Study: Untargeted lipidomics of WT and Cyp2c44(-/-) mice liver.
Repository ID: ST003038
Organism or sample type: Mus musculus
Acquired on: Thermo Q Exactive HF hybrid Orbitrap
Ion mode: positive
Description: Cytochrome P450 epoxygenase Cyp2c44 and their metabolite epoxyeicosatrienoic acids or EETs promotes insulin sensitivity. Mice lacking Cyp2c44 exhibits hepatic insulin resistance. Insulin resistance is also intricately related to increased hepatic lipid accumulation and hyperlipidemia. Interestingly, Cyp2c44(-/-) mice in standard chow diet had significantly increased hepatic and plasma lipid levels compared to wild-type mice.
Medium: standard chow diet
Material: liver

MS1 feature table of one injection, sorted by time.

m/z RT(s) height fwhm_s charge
305.136 91 1.2e6 5 -
349.161 91 1.2e6 14 -
205.122 91 1.2e6 13 -
434.202 91 1.1e6 10 -
359.169 91 1.1e6 8 -
377.216 91 1.0e6 5 -
275.149 91 9.8e5 6 -
320.170 91 9.0e6 11 1
257.138 91 6.5e6 11 -
315.180 91 6.2e6 15 -
225.112 91 6.1e6 14 -
248.149 91 5.7e6 17 -
381.188 91 5.2e6 15 -
390.248 91 5.2e6 35 1
362.181 91 5.2e6 11 -
343.174 91 4.8e6 14 -
209.117 91 4.6e6 17 -
318.155 91 4.3e6 19 -
285.133 91 3.6e6 11 -
329.158 91 3.2e6 11 -
344.169 91 3.1e6 13 -
453.209 91 2.8e6 16 -
298.165 91 2.6e6 9 -
308.170 91 2.6e6 13 -
280.175 91 2.5e6 8 -
397.162 91 2.4e6 9 -
395.204 91 2.3e6 19 -
259.154 91 2.3e6 11 -
506.223 91 2.0e6 10 -
211.096 91 1.9e6 12 -
439.193 91 1.8e6 19 -
373.222 91 1.8e6 21 -
317.195 91 1.7e6 12 -
413.178 91 1.7e6 15 -
307.115 91 1.6e6 9 -
415.194 91 1.6e6 11 -
317.160 91 1.5e6 12 -
371.168 91 1.5e6 12 -
316.139 91 1.5e6 11 -
256.118 91 1.5e6 7 -
231.123 91 1.4e6 18 -
207.101 91 1.2e6 10 -
473.236 91 1.2e6 13 -
469.204 91 1.2e6 16 -
485.235 91 1.2e6 14 -
509.235 91 1.2e6 17 -
457.204 91 1.2e6 10 -
412.254 91 1.1e6 6 -
416.191 91 1.1e6 11 -
455.167 91 1.1e6 6 -
313.163 92 8.3e6 11 -
276.181 92 6.9e6 17 -
388.196 92 5.3e6 15 1
350.181 92 4.7e6 11 -
288.144 92 4.5e6 11 -
420.223 92 4.5e6 30 -
299.149 92 4.3e6 24 -
327.180 92 4.2e6 32 -
243.123 92 3.9e6 15 -
251.127 92 3.5e6 15 -
339.121 92 3.3e6 11 -
352.196 92 3.1e6 16 -
457.241 92 3.0e6 19 -
366.212 92 2.8e6 13 -
394.207 92 2.5e6 24 -
497.235 92 1.7e6 30 -
381.152 92 1.5e6 16 -
395.146 92 1.5e6 16 -
471.220 92 1.4e6 17 -
373.205 92 1.2e6 14 -
451.193 92 1.2e6 12 -
425.178 92 1.1e6 8 -
426.233 92 1.1e6 7 -
422.202 92 1.1e6 7 -
437.177 92 1.1e6 9 -
504.245 92 1.0e6 16 -
417.210 92 9.9e5 10 -
323.147 93 4.8e6 11 -
379.172 93 2.6e6 15 -
411.199 93 2.6e6 15 -
439.230 93 2.5e6 24 -
251.185 93 2.4e6 7 -
392.192 93 2.3e6 18 -
331.175 93 2.3e6 14 -
448.217 93 2.2e6 20 -
467.224 93 1.6e6 18 -
307.152 93 1.3e6 19 -
408.259 93 1.2e6 35 -
496.275 93 1.2e6 21 -
429.210 93 1.1e6 14 -
536.271 93 1.1e6 13 -
354.212 93 1.1e6 10 -
431.227 93 9.8e5 11 -
404.227 94 8.0e6 24 1
229.107 94 5.7e6 8 -
258.134 94 3.9e6 11 -
520.275 94 2.8e6 30 -
401.216 94 2.5e6 25 -
262.128 94 2.3e6 11 -
306.154 94 2.3e6 13 -
